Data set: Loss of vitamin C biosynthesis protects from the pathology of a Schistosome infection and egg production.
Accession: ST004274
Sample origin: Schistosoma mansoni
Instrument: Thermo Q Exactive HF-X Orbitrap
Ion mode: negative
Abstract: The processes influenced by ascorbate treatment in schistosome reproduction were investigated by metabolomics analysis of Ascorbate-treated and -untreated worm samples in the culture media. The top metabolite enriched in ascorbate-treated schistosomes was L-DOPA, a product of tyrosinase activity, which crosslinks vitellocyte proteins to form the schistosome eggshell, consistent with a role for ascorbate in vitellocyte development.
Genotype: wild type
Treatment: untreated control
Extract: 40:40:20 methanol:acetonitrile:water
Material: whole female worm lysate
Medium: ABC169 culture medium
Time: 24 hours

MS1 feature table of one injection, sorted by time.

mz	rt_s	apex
99.009	826	1.8e5
172.830	827	3.4e5
114.936	827	1.6e5
174.829	827	1.3e5
238.892	828	7.0e5
104.035	828	2.5e5
255.310	830	1.4e5
255.225	830	1.4e5
255.159	830	1.3e5
128.035	832	1.8e6
101.061	832	1.7e6
250.948	832	4.7e5
137.003	833	1.5e6
168.989	833	1.1e6
94.981	835	1.8e6
94.994	835	3.2e5
408.899	835	1.5e5
156.991	836	1.7e6
232.979	837	2.9e5
101.061	839	1.8e6
165.015	839	2.6e5
255.225	839	1.3e5
283.255	839	1.2e5
172.958	842	1.6e6
105.019	843	1.4e5
388.892	844	2.5e5
78.959	844	1.6e5
180.059	844	1.5e5
194.910	845	1.3e5
326.111	845	1.1e5
255.308	847	1.6e5
156.991	848	1.9e6
99.006	848	8.6e5
135.945	848	7.6e5
165.059	848	4.1e5
165.015	848	2.6e5
330.921	849	1.8e5
232.937	849	1.2e5
166.054	850	6.7e5
154.960	850	2.8e5
